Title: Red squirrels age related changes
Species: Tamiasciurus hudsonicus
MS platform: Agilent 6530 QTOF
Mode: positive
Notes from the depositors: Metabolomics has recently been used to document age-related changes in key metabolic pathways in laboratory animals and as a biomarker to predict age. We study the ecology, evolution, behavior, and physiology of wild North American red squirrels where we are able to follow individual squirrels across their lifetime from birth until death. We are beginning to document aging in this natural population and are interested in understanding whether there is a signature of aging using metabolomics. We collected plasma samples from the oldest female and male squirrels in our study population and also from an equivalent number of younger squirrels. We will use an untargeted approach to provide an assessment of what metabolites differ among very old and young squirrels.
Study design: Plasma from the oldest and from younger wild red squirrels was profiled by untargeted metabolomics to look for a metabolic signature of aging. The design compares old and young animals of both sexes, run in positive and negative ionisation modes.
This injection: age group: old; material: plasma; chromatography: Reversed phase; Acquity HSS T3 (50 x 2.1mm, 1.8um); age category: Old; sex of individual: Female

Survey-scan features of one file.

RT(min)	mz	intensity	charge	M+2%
1.09	202.593	8.9e3	1	-
1.09	147.075	8.4e3	-	-
1.10	197.987	6.3e3	-	-
1.10	156.071	4.4e3	-	-
1.10	122.017	3.5e3	-	-
1.10	273.085	3.4e3	-	-
1.10	229.033	2.9e3	-	-
1.10	155.041	2.8e3	-	-
1.12	194.080	9.9e3	2	-
1.13	143.033	5.4e3	-	-
1.14	202.109	7.3e3	-	-
1.17	172.042	1.1e4	-	-
1.17	427.111	9.5e3	1	-
1.17	101.026	5.7e3	-	-
1.19	139.052	1.4e4	-	-
1.22	152.035	1.3e4	-	-
1.23	84.046	6.3e3	-	-
1.23	148.098	9.4e3	-	-
1.23	298.085	3.8e3	-	-
1.24	107.072	3.4e3	-	-
1.25	290.135	9.3e3	-	-
1.28	276.089	1.2e4	-	-
1.28	233.114	3.8e3	-	-
1.28	192.070	3.5e3	-	-
1.29	88.040	1.6e4	-	-
1.29	197.986	5.1e3	-	-
1.30	125.021	1.1e4	-	-
1.30	147.002	4.7e3	-	-
1.30	147.114	3.4e3	-	-
1.31	140.068	8.9e3	1	-
1.31	175.115	3.8e3	-	-
1.31	221.093	3.2e3	-	-
1.32	116.070	3.8e3	-	-
1.33	143.067	9.8e3	-	-
1.33	132.074	5.9e3	-	-
1.34	123.043	1.7e4	1	-
1.34	307.045	1.7e4	1	11
1.34	147.042	1.2e4	-	-
1.34	119.048	8.4e3	-	-
1.34	472.144	5.8e3	1	10
1.34	205.063	4.7e3	-	-
1.34	167.070	4.4e3	-	-
1.34	363.155	4.2e3	1	-
1.34	84.959	2.8e3	-	-
1.35	229.154	9.7e3	-	-
1.35	450.162	8.2e3	1	-
1.35	147.069	6.7e3	-	-
1.35	220.038	2.9e3	-	-
1.36	125.987	6.8e3	-	-
1.36	188.127	5.6e3	-	-
1.36	233.112	4.2e3	-	-
1.37	575.128	5.5e3	1	15
1.38	141.959	9.0e3	-	-
1.38	233.010	7.1e3	-	-
1.38	172.978	2.9e3	-	-
1.39	113.034	7.3e3	-	-
1.40	267.060	4.0e3	-	-
1.40	217.154	4.0e3	-	-
1.41	276.102	4.4e3	-	-
1.41	221.092	3.6e3	-	-
1.42	241.154	3.1e3	-	-
1.43	278.647	2.9e3	2	-
1.43	233.060	5.2e3	-	-
1.43	160.129	3.7e3	-	-
1.43	149.019	3.2e3	-	-
1.43	287.652	3.0e3	-	-
1.44	127.037	1.2e4	1	-
1.44	247.050	4.2e3	-	-
1.44	351.096	3.5e3	1	-
1.44	200.002	3.2e3	-	-
1.44	124.029	3.0e3	-	-
1.45	351.099	3.1e3	1	-
1.45	175.111	2.9e3	-	-
1.46	147.074	3.5e3	-	-
1.47	144.101	4.3e3	1	-
1.48	69.070	7.8e3	-	-
1.49	408.150	4.9e3	-	-
1.50	233.111	3.2e3	-	-
1.52	307.045	1.3e4	-	-
1.53	561.156	5.2e3	1	-
1.54	432.237	5.0e3	1	-
1.55	176.068	6.2e3	-	-
1.58	231.084	1.9e4	-	-
1.58	499.165	5.0e3	1	-
1.62	432.231	3.5e3	-	-
1.63	176.075	3.7e3	-	-
1.63	278.125	3.6e3	-	-
1.68	189.075	6.2e3	-	-
1.70	211.059	6.5e3	-	-
1.70	129.064	2.9e3	-	-
1.72	130.073	6.1e3	-	-
1.73	175.048	9.5e3	-	-
1.73	215.028	3.1e3	-	-
1.73	105.528	3.8e3	-	-
1.76	296.197	1.5e4	1	-
1.79	186.112	1.4e4	1	-
1.80	178.108	4.8e3	-	-
1.80	191.092	2.9e3	-	-
1.81	439.179	4.0e3	1	-
1.81	385.196	3.6e3	1	-
